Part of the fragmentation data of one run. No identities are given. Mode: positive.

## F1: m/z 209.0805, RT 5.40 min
149.0107 100; 167.0276 53; 190.1724 6; 191.0560 79

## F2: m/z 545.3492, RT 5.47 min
296.2388 6; 365.8738 7; 397.0531 5; 422.7980 8; 437.2665 9; 444.3920 100; 445.3115 41; 446.1888 10; 450.9946 6; 457.2287 11; 458.7436 56; 459.3839 49; 460.4090 7; 478.2781 58; 479.7672 8; 485.1208 21; 501.9017 21; 513.6879 6; 514.6683 5; 526.3976 5; 527.4440 30; 536.1972 12

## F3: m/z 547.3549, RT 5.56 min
239.1070 2; 251.8405 3; 306.1514 3; 353.1787 3; 371.1755 11; 373.4479 3; 446.8833 44; 447.8802 6; 455.2294 4; 461.5461 3; 462.8852 4; 480.3434 3; 484.9523 5; 487.2281 12; 489.1979 7; 502.9874 8; 511.4538 3; 528.6649 25; 529.4245 100; 530.3599 83; 537.7426 2; 538.6146 17

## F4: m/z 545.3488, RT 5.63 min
210.0457 4; 222.2457 3; 261.2498 3; 265.0592 3; 269.1113 4; 301.3330 2; 314.3237 3; 422.2813 13; 423.2158 3; 433.3308 5; 436.2551 7; 444.1291 25; 444.9314 100; 445.9929 49; 471.5268 3; 488.2466 3; 500.9501 3; 505.4698 5; 509.4254 3; 527.4490 9; 536.3544 11; 537.1575 4

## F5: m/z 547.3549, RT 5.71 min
133.0699 4; 177.1705 4; 221.1079 4; 262.3171 4; 371.2175 6; 423.8046 5; 446.1303 13; 446.7347 36; 447.5415 19; 455.1415 6; 470.3474 4; 475.2974 11; 487.0756 10; 488.2784 5; 489.2708 5; 497.2220 4; 503.2544 5; 528.7874 34; 529.4506 93; 530.3726 100; 538.2159 68; 538.8402 24

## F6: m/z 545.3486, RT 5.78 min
195.1141 14; 198.9401 18; 295.0038 16; 351.2143 27; 405.3761 18; 429.2366 15; 443.0971 18; 444.1137 56; 444.7296 70; 445.3846 78; 446.4988 21; 473.2475 53; 478.1661 23; 482.2951 48; 485.2561 60; 487.1721 16; 495.4710 73; 502.6669 16; 513.5016 19; 526.5613 89; 527.3395 57; 536.5471 100

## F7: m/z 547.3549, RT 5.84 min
133.1027 2; 177.1306 2; 371.2057 6; 403.3220 3; 446.7444 4; 455.2324 4; 464.9053 2; 474.9956 6; 485.2402 2; 487.1316 7; 488.6817 3; 489.2821 3; 496.8805 2; 503.0425 7; 505.0466 2; 511.2347 4; 524.8910 3; 528.5216 17; 529.3885 83; 530.3806 66; 538.1612 100; 538.9183 24

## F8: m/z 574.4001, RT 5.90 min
221.1664 8; 251.8837 7; 377.1796 9; 400.7417 8; 410.7640 8; 458.8695 11; 467.3871 19; 487.2162 8; 488.3540 20; 502.6049 7; 507.5626 13; 513.5610 8; 515.0701 7; 520.5927 31; 524.7224 23; 529.4391 7; 531.2239 7; 538.6236 8; 555.5098 29; 556.4715 100; 557.5096 46; 566.0164 30

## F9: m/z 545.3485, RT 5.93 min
168.0554 5; 185.0658 9; 236.1128 4; 259.1061 3; 265.2858 7; 273.2607 11; 345.2692 7; 439.5219 3; 441.2647 2; 444.8981 14; 481.4410 4; 484.1497 2; 484.9413 21; 504.2861 4; 513.4593 7; 524.3221 9; 526.4395 100; 527.3367 85; 528.1252 12; 535.8121 2; 536.5346 4

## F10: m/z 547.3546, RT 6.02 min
132.9589 5; 221.1012 6; 274.0005 3; 305.9881 6; 315.2029 3; 349.7926 4; 353.2630 4; 364.3759 4; 371.3211 8; 427.1148 3; 475.3857 6; 487.2169 6; 488.3504 6; 503.2123 6; 517.4358 4; 524.8239 3; 528.4427 20; 529.3785 100; 530.3549 90; 532.1432 3; 538.2720 19; 541.0756 13

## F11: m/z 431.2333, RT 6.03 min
263.0461 15; 319.1086 71; 375.1713 100

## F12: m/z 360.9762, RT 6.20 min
116.0525 100; 117.0561 8; 118.0483 6; 213.9599 6; 229.9727 5; 231.9704 16; 239.9683 4; 241.9660 14; 360.9770 53

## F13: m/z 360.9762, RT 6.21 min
88.1125 13; 116.0697 100; 117.0727 48; 167.1514 4; 200.9791 3; 212.0513 3; 213.9607 14; 259.2317 6; 278.9745 3; 284.1209 11; 285.0994 30; 290.9147 4; 303.0901 4; 305.1590 19; 316.2903 3; 319.0597 10; 325.1129 3; 328.0951 7; 331.0000 5; 342.4024 11; 343.2996 28; 344.2915 3

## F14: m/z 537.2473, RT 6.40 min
239.2097 11; 281.1079 12; 282.0761 7; 339.2369 10; 399.2540 12; 405.3356 11; 407.0957 6; 414.0529 16; 435.2856 6; 437.2355 16; 443.8461 59; 444.8444 13; 449.4436 6; 477.3865 16; 479.1252 63; 501.3735 8; 504.1864 19; 518.5841 32; 519.5427 100; 520.3002 51; 528.2261 36; 529.0237 15

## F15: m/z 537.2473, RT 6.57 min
251.2220 3; 255.2853 7; 343.2820 3; 365.4449 4; 411.1940 3; 414.3778 3; 437.0798 29; 463.3425 3; 466.1803 4; 470.6999 3; 473.3763 3; 477.1723 14; 479.2501 100; 494.2476 3; 496.3255 6; 501.4234 11; 503.2818 3; 504.1501 8; 519.3010 41; 520.1946 27; 528.0302 9; 528.9736 15

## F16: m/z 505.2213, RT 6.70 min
362.3563 4; 363.3155 9; 364.3410 11; 392.3837 3; 405.2542 7; 407.2466 17; 419.2876 3; 428.1288 10; 434.0484 15; 435.4070 4; 445.3224 19; 446.1737 8; 450.3785 4; 451.3674 3; 458.3954 3; 467.4762 7; 468.4281 29; 469.3558 27; 486.4346 61; 487.3230 100; 488.3038 14; 493.3903 3

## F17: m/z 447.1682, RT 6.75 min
159.0481 5; 177.0520 6; 209.1380 3; 215.1152 10; 216.1620 7; 223.0239 14; 224.0844 3; 241.0704 4; 242.2972 5; 244.1219 3; 258.9705 23; 271.2020 4; 272.1891 29; 279.0908 27; 280.0852 16; 335.0433 37; 336.1212 100; 391.0665 81; 392.0866 77; 429.3862 6; 430.3986 4; 439.8342 5

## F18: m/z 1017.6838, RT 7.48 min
104.1067 16; 124.9996 2; 184.0730 100; 478.3293 5; 496.3397 29; 522.3554 7

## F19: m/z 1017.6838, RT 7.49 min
478.3069 16; 496.2811 96; 504.3232 11; 510.3095 8; 522.2769 100; 536.3035 6; 625.4025 41; 679.3750 7; 958.6808 2

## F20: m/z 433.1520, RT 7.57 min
159.0660 3; 215.1017 11; 223.0294 8; 245.0497 7; 271.1578 12; 279.0927 32; 320.9912 26; 326.6612 14; 335.1779 84; 377.0455 100; 377.7591 3; 415.3232 4

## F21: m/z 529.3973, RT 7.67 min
184.0435 45; 185.0823 5; 511.4275 99; 512.4302 100

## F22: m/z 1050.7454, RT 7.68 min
104.1067 59; 105.1100 3; 124.9997 2; 184.0732 100; 185.0767 5; 258.1101 4; 504.3452 9; 505.3485 3; 511.3888 9; 512.3923 3; 522.3559 48; 523.3585 15; 529.3990 50; 530.4021 14

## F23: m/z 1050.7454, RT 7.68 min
504.3375 16; 511.3796 17; 522.3383 100; 523.3154 4; 528.6506 7; 529.3780 99; 530.3684 2; 536.3107 7; 543.3929 7; 625.4410 30; 631.6285 2; 632.4697 31; 991.6384 2

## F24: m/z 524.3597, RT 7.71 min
184.0312 32; 185.0246 12; 186.1158 6; 504.5529 6; 505.3529 87; 506.3161 100

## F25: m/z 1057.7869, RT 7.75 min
104.1066 57; 184.0729 93; 258.1099 3; 346.3323 3; 511.3876 18; 528.3959 2; 529.3983 100

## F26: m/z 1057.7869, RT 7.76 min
511.3516 15; 529.3105 100; 530.3389 2; 543.4076 7; 632.4832 32

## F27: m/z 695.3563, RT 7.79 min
184.1022 49; 209.9058 10; 307.3388 25; 396.9020 9; 414.1042 13; 465.0251 7; 476.9583 10; 557.3634 6; 591.2216 7; 635.3766 10; 637.5872 23; 644.8035 10; 659.1910 10; 660.4509 6; 661.3147 5; 662.5228 10; 663.7238 7; 676.9387 40; 677.5419 78; 678.3132 100; 684.7727 9; 687.1171 26

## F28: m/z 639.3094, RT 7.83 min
337.0231 3; 338.0267 3; 339.0278 2; 393.0861 6; 394.0893 8; 395.0910 7; 470.1206 2; 471.1227 3; 525.1808 3; 526.1833 16; 527.1853 30; 581.2442 2; 582.2452 29; 583.2477 100; 639.3111 14

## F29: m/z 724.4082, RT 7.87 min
331.9271 3; 460.9408 4; 544.3782 2; 621.2890 7; 623.5933 3; 637.4348 15; 638.3594 100; 659.4042 2; 663.4343 2; 665.4557 7; 666.5748 3; 675.5437 4; 704.7568 3; 705.7728 2; 706.5570 10; 707.5934 24; 715.9282 10

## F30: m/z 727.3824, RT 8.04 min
184.0735 3; 283.1085 5; 313.1193 6; 369.1817 38; 543.8360 2; 557.2041 19; 585.7473 2; 613.2670 80; 614.2740 6; 669.3298 100; 670.3354 12; 727.3871 5

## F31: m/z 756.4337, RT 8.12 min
90.0504 5; 102.0677 9; 109.8501 5; 122.0157 5; 125.1195 5; 130.1274 5; 133.0858 37; 177.1117 11; 184.0717 6; 213.1646 5; 220.9041 5; 276.8726 6; 369.1825 39; 475.4508 5; 496.5957 5; 557.2086 14; 565.2690 7; 613.2677 87; 650.2252 7; 658.4565 6; 669.3314 100; 678.6604 5

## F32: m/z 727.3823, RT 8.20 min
274.2571 4; 302.1705 4; 369.1820 34; 421.3116 4; 421.3717 4; 430.7940 4; 447.0338 5; 465.0489 3; 483.8675 4; 557.2049 14; 574.9443 4; 610.3821 4; 613.2674 70; 669.3306 100

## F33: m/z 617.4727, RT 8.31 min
335.3775 1; 337.2008 36; 338.2870 2; 339.2232 55; 532.3116 8; 557.2312 1; 598.5945 1; 599.4541 6; 600.4027 2; 617.4645 100

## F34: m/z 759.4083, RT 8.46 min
164.9198 3; 184.0729 7; 189.0307 3; 241.0619 10; 245.0930 18; 283.2631 4; 301.1560 3; 345.1459 2; 371.1967 4; 401.2079 100; 639.4540 2; 677.4006 2; 701.3563 14

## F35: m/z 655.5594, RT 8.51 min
104.9919 11; 172.9895 2; 301.1420 7; 301.2107 100; 373.1649 10; 374.1928 3; 375.1825 54; 377.1968 19; 395.2076 4; 573.4177 6; 637.4064 5

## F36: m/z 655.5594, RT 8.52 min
301.1294 24; 373.1113 9; 374.1476 11; 375.1407 100; 377.2000 10; 393.2085 2; 573.3742 11; 597.3317 4; 599.2720 6; 637.3605 10; 638.4398 5

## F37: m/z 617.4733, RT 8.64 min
319.2125 2; 335.2347 3; 337.2248 71; 338.2852 2; 339.2205 58; 339.8321 1; 361.1632 2; 546.2782 2; 559.2709 2; 598.4492 1; 599.4222 7; 600.3883 2; 617.4696 100

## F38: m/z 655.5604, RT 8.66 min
91.9340 4; 104.9920 12; 153.1335 5; 215.2291 5; 246.8385 5; 280.3494 5; 284.1024 5; 298.2139 4; 301.1401 18; 301.2104 95; 331.7661 4; 343.0110 5; 373.1652 31; 374.1873 6; 375.1827 100; 377.1978 10; 395.1932 4; 518.2900 5; 629.8967 5; 652.8427 5; 653.5316 5

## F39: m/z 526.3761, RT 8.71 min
184.0607 90; 185.0639 37; 186.0656 21; 327.1791 5; 506.4317 3; 507.4280 34; 508.4204 100; 509.3923 13

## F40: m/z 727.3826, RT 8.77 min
231.1637 4; 327.2441 100; 328.2830 31; 329.1720 4; 607.0197 8; 615.6282 4; 633.6887 4; 635.1326 4; 642.5567 6; 644.5845 9; 645.4526 7; 651.4152 6; 667.5248 16; 669.4261 39; 682.3835 5; 689.3976 9; 690.7936 7; 691.5451 17; 695.3055 4; 706.8768 23; 709.5993 31; 710.5748 5

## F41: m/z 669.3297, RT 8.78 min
181.0258 17; 189.0308 3; 227.0467 3; 245.0934 8; 283.1088 12; 313.1194 31; 339.1716 3; 353.1870 3; 369.1820 100; 383.1974 4; 501.1440 4; 557.2056 56; 613.2677 93; 669.3303 41

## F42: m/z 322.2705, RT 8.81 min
321.1148 1; 321.1646 3; 321.2096 96; 321.3056 1; 322.1716 1; 322.2134 21; 322.2709 100; 322.3541 1; 322.3698 1

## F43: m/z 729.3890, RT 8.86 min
104.9915 7; 133.0852 5; 164.9213 7; 166.0674 4; 170.9944 15; 184.0726 11; 185.0105 16; 199.0261 8; 209.2174 4; 297.2744 6; 327.2265 100; 328.2303 52; 329.2347 10; 335.1466 6; 337.1659 13; 339.1834 27; 358.3177 6; 461.3159 6; 585.3312 4; 649.5627 4; 710.4865 8

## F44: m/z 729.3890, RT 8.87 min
184.2125 10; 297.3063 15; 327.1791 79; 328.2934 46; 329.2584 11; 339.1093 44; 425.2478 12; 447.2029 22; 617.3002 100; 631.2517 15; 644.4553 37; 646.4243 12; 647.5085 39; 668.4882 12; 669.3706 81; 670.3610 81; 671.3651 84; 691.4330 31; 693.4165 56; 710.8778 28; 711.4883 68; 712.5505 39

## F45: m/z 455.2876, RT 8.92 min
114.9797 5; 132.0065 20; 132.9904 3; 156.0065 13; 170.9950 4; 173.0329 100; 185.0105 5; 337.1667 4; 339.1826 12

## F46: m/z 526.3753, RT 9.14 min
184.0784 29; 185.0713 12; 186.0757 5; 506.4081 5; 507.4182 67; 508.3726 100; 508.9736 6

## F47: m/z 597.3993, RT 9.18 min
219.1737 100; 412.3592 2

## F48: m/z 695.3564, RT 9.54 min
184.1323 5; 309.3849 6; 501.1967 5; 519.2504 5; 543.2084 6; 554.9688 13; 597.3575 5; 610.3022 6; 613.0376 15; 619.4546 7; 622.9095 5; 633.3185 5; 634.6402 8; 635.4620 27; 637.3717 100; 651.3607 7; 659.4671 8; 665.2020 5; 676.6455 9; 677.4693 31; 678.4591 18; 686.7442 7

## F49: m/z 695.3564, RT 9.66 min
184.0262 15; 307.2060 17; 309.2843 13; 327.0168 15; 353.2045 13; 575.6737 16; 576.7501 31; 610.2978 17; 613.2410 23; 619.2877 19; 635.2533 81; 635.9243 14; 637.3587 100; 651.2579 27; 653.5302 13; 659.1722 19; 660.5981 18; 677.1598 66; 678.2861 54; 679.5542 58; 684.3400 13; 686.9833 15

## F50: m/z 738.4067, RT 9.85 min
191.1428 2; 213.1248 12; 530.2623 1; 532.2782 1; 548.2725 21; 738.4067 100

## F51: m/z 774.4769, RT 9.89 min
313.2141 8; 507.3469 9; 565.5484 14; 598.2410 10; 623.4362 11; 643.3773 8; 671.3259 8; 689.2059 19; 692.1661 16; 693.2560 20; 714.2438 47; 714.9320 18; 715.6844 40; 716.5229 20; 717.2726 12; 718.3189 9; 729.9111 10; 730.7886 17; 738.3613 9; 742.7711 11; 756.3520 48; 757.6022 100

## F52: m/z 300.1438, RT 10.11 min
117.1117 3; 179.1125 5; 182.1064 7; 226.1954 8; 239.1911 13; 240.1598 23; 241.2596 12; 242.0816 5; 244.1058 5; 258.9934 27; 264.1964 10; 282.2214 100; 283.2898 94

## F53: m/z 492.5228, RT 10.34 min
114.9798 5; 132.0065 17; 132.9905 2; 156.0065 11; 173.0329 100; 434.4707 13; 492.5240 3

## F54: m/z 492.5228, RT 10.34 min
114.9869 9; 131.9901 11; 155.9962 11; 172.9990 100; 433.5261 6; 434.4846 36; 474.3717 4; 492.5185 11

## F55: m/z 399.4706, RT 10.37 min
129.1397 2; 199.1285 6; 255.1920 16; 273.1461 5; 299.1128 38; 311.3161 100; 341.1985 2; 343.1289 3; 353.3984 3; 358.4347 67; 359.0785 2; 376.4206 5; 381.2851 18; 382.3632 3

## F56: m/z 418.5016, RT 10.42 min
358.4445 100; 362.1865 2; 376.4549 17; 377.4541 3

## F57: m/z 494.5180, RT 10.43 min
116.9751 4; 132.0064 5; 134.0018 16; 134.9859 2; 156.0063 3; 158.0018 11; 173.0330 28; 174.0381 5; 175.0282 100; 435.4713 3; 436.4661 12; 494.5191 3

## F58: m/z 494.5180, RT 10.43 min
114.9541 3; 116.9397 11; 131.9438 4; 133.9651 12; 155.9852 4; 157.9804 12; 173.0362 34; 174.0313 13; 175.0003 100; 175.9619 3; 434.3982 3; 435.5019 23; 436.4725 40; 476.3551 3

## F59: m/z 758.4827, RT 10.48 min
147.0644 8; 149.0444 12; 150.9512 5; 164.9205 9; 173.8116 7; 184.0729 100; 199.2055 6; 208.8334 7; 217.7585 5; 221.0836 12; 225.0403 7; 281.0507 19; 299.0612 10; 341.0194 15; 341.3900 7; 342.2633 5; 415.0355 16; 456.7402 6; 513.9517 5; 589.4933 6; 758.4777 8

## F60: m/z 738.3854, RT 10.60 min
307.1769 9; 439.3909 12; 465.3937 6; 467.2527 7; 520.4067 10; 548.3241 100; 549.5099 10; 620.4966 7; 621.6839 6; 653.3042 14; 656.4131 9; 666.5712 6; 678.3937 21; 679.6610 19; 680.6284 24; 681.5332 8; 702.2477 10; 703.3185 11; 720.1486 25; 721.4121 77; 728.1693 7; 729.8848 7

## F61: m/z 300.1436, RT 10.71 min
83.0871 16; 169.1111 16; 197.9262 13; 199.0788 12; 240.2872 63; 241.0935 19; 245.2550 17; 258.1599 16; 259.0723 76; 282.2611 100; 283.3344 52

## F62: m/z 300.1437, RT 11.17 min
105.9580 6; 111.0940 5; 164.1755 11; 168.2196 21; 176.1841 5; 215.1323 9; 219.2295 27; 228.1469 10; 240.1385 45; 254.2281 14; 258.0563 4; 259.1218 24; 272.3133 11; 282.2642 100; 283.3236 92

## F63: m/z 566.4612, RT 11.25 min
311.3176 30; 548.7825 13; 549.4021 100; 550.0142 3

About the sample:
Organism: Homo sapiens
Mass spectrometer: LTQ Velos ETD
Run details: material: blood plasma; method: LC-MS/MS lipidomics positive mode; clinical group: undiagnosed disease network participant (proband or relative)
Title: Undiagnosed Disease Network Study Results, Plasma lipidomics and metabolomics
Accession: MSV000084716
